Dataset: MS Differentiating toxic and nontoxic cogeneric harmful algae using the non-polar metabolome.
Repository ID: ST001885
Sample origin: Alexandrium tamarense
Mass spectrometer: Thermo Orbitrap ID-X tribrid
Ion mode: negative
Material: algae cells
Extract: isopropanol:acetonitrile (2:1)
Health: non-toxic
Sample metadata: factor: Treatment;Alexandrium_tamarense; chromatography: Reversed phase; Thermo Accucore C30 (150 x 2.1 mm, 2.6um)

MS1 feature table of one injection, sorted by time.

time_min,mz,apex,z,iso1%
3.72,863.601,5.1e5,1,66
3.72,686.476,1.9e5,1,33
3.72,159.975,1.5e5,-,-
3.72,778.493,1.3e5,-,-
3.72,405.017,1.2e5,-,-
3.72,845.543,1.1e5,-,-
3.72,1239.652,5.5e5,1,57
3.72,823.569,3.9e5,1,46
3.72,746.506,2.4e5,1,42
3.72,732.503,1.2e5,-,-
3.72,788.532,1.1e5,-,-
3.72,949.534,9.8e4,-,-
3.72,226.995,9.2e4,-,-
3.73,1081.501,2.1e5,1,74
3.73,968.684,1.8e5,1,58
3.73,373.010,1.6e5,-,-
3.73,695.525,1.3e5,1,47
3.73,907.489,1.3e5,1,60
3.73,1307.639,1.3e5,1,42
3.73,1125.657,1.2e5,1,64
3.73,994.600,1.2e5,-,-
3.73,923.555,1.2e5,1,75
3.73,715.500,9.5e4,-,-
3.74,861.499,3.4e5,1,53
3.74,299.099,3.4e5,-,-
3.74,1161.636,1.9e5,1,55
3.74,1035.496,1.8e5,1,100
3.74,1031.561,1.5e5,1,78
3.74,291.008,1.3e5,-,-
3.74,993.596,1.2e5,-,-
3.74,688.516,9.8e4,-,-
3.74,479.091,9.1e4,-,-
3.74,1027.566,8.9e4,1,66
3.75,842.579,2.5e5,1,57
3.75,933.539,2.1e5,1,73
3.75,345.104,1.9e5,-,-
3.75,933.504,1.8e5,1,62
3.75,293.176,1.7e5,-,-
3.75,1043.561,1.5e5,1,85
3.75,809.498,1.4e5,1,60
3.75,649.422,1.3e5,1,54
3.75,513.465,1.1e5,-,-
3.76,793.503,5.1e5,-,-
3.76,1071.633,4.7e5,1,66
3.76,635.453,4.4e5,1,41
3.76,794.488,3.9e5,1,46
3.76,906.632,3.7e5,1,50
3.76,816.519,3.1e5,-,-
3.76,963.549,2.8e5,1,53
3.76,882.610,2.3e5,1,46
3.76,789.516,2.2e5,1,59
3.76,905.544,1.9e5,-,-
3.76,670.482,1.2e5,-,-
3.76,1027.583,1.0e5,-,-
3.76,505.011,9.9e4,-,-
3.76,204.989,9.1e4,-,-
3.77,699.465,2.3e5,1,46
3.77,727.500,1.6e5,1,52
3.77,765.516,1.4e5,1,69
3.77,815.532,1.3e5,1,43
3.77,634.505,9.3e4,-,-
3.77,1165.637,9.0e4,-,-
3.77,916.535,8.9e4,-,-
3.78,391.001,1.3e5,-,-
3.78,259.002,1.2e5,-,-
3.79,906.547,1.2e5,-,-
3.80,667.469,1.3e5,-,-
3.80,830.535,1.1e5,1,57
3.81,784.568,1.6e5,-,-
3.81,784.553,1.2e5,-,-
3.82,1897.246,2.3e5,1,86
3.82,784.574,2.1e5,-,-
3.82,851.623,1.3e5,-,-
3.83,1713.184,1.1e5,-,-
3.84,837.652,1.4e5,-,-
3.84,1519.090,9.5e4,1,108
3.85,786.565,1.3e5,-,-
3.85,921.539,9.1e4,-,-
3.85,1679.194,2.2e5,1,99
3.85,836.564,2.1e5,1,76
3.85,173.435,1.8e5,-,-
3.85,785.559,1.5e5,1,35
3.85,1468.091,1.1e5,1,85
3.85,716.487,9.8e4,-,-
3.86,846.529,2.6e5,1,57
3.86,720.490,2.3e5,1,34
3.86,785.577,1.7e5,1,31
3.86,1544.160,1.4e5,1,112
3.86,785.570,1.4e5,1,39
3.86,784.559,1.3e5,-,-
3.86,1610.182,1.3e5,-,-
3.88,742.503,1.9e5,-,-
3.88,914.589,1.7e5,-,-
3.88,776.517,9.1e4,-,-
3.89,985.505,1.6e5,-,-
3.89,1712.180,9.5e4,-,-
3.90,631.334,2.4e5,-,-
3.90,1505.072,1.1e5,1,127
3.91,972.627,3.1e5,1,62
3.91,756.518,1.5e5,1,36
3.91,731.505,1.1e5,-,-
3.92,837.585,1.8e5,1,48
3.92,1552.070,1.5e5,1,67
3.92,749.480,1.0e5,1,67
3.92,902.637,9.2e4,-,-
3.92,793.559,9.1e4,-,-
3.93,1615.129,4.4e5,1,99
3.93,772.558,3.2e5,1,54
3.93,669.450,3.1e5,1,48
3.93,811.475,2.8e5,1,56
3.93,1487.981,2.5e5,1,67
3.93,745.511,2.3e5,1,47
3.93,862.626,1.5e5,-,-
3.93,700.477,1.1e5,-,-
3.94,1681.994,2.4e5,1,122
3.94,746.467,1.5e5,1,38
3.94,1624.115,1.3e5,1,114
3.94,1330.979,1.2e5,1,79
3.94,622.460,1.1e5,-,-
3.94,1092.568,1.0e5,1,89
3.94,986.505,9.1e4,-,-
3.95,1043.561,3.8e5,1,68
3.95,1013.514,3.1e5,1,102
3.95,1433.002,2.8e5,1,65
3.95,843.412,2.6e5,1,38
3.95,793.515,1.3e5,1,62
3.96,929.525,4.5e5,1,48
3.96,975.515,2.6e5,1,75
3.96,1665.998,2.4e5,1,109
3.96,878.528,2.3e5,1,67
3.96,871.558,1.9e5,1,61
3.96,863.530,1.7e5,1,59
3.96,644.473,9.6e4,-,-
3.96,469.402,9.4e4,-,-
3.96,1780.146,2.5e5,1,102
3.96,1040.902,1.4e5,1,61
3.96,1738.043,1.3e5,1,122
3.96,1123.664,1.1e5,1,87
3.96,887.534,1.1e5,-,-
3.97,772.514,2.9e5,1,47
3.97,996.657,2.2e5,1,71
3.97,1167.927,1.8e5,1,79
3.97,913.499,1.0e5,-,-
3.97,800.569,9.9e4,-,-
3.98,1567.094,3.2e5,1,85
3.98,231.932,2.0e5,-,-
3.98,1654.055,1.8e5,1,116
3.98,173.435,1.6e5,-,-
3.98,597.452,1.5e5,-,-
3.98,765.483,1.4e5,-,-
3.98,951.507,1.3e5,1,81
3.98,849.517,1.0e5,-,-
3.98,367.003,1.0e5,-,-
3.98,579.027,9.4e4,-,-
3.99,981.488,1.9e5,1,76
3.99,451.039,9.1e4,-,-
4.00,883.849,4.3e5,1,48
4.00,486.428,3.0e5,1,28
4.00,717.495,2.6e5,1,35
4.00,159.975,2.3e5,-,-
4.00,988.520,1.9e5,1,49
4.00,173.436,1.5e5,-,-
4.00,786.530,1.3e5,1,41
4.00,864.546,1.1e5,-,-
4.00,581.420,1.0e5,-,-
4.00,933.575,9.2e4,-,-
4.01,649.449,3.3e5,1,42
4.01,784.574,3.0e5,1,40
4.01,911.482,2.6e5,1,71
4.01,1409.958,1.6e5,1,137
4.01,909.580,1.6e5,1,43
4.01,917.544,1.2e5,1,76
4.01,715.500,1.1e5,1,39
4.01,156.981,9.7e4,-,-
4.02,949.570,2.9e5,1,52
4.02,850.569,2.0e5,1,60
4.02,914.598,1.4e5,1,49
4.02,1638.130,1.2e5,1,136
4.02,700.492,1.1e5,-,-
4.02,1054.917,1.0e5,-,-
4.02,712.492,9.2e4,-,-
4.03,537.426,4.2e5,1,37
4.03,761.498,1.6e5,1,34
4.03,970.527,1.5e5,-,-
4.03,687.557,9.0e4,-,-
4.04,839.514,2.2e5,1,50
4.05,798.574,2.7e5,1,56
4.05,1644.188,2.4e5,1,103
4.05,1621.187,9.0e4,1,118
4.06,1712.188,2.0e5,1,132
4.06,561.419,1.6e5,-,-
4.06,1479.090,1.5e5,1,79
4.06,1041.545,1.3e5,-,-
4.06,925.567,1.0e5,1,61
4.06,1547.090,9.9e4,1,84
4.07,889.577,5.5e5,1,54
4.07,1003.583,2.3e5,1,50
4.07,724.480,1.8e5,1,50
4.07,969.524,1.7e5,-,-
4.07,885.504,1.4e5,-,-
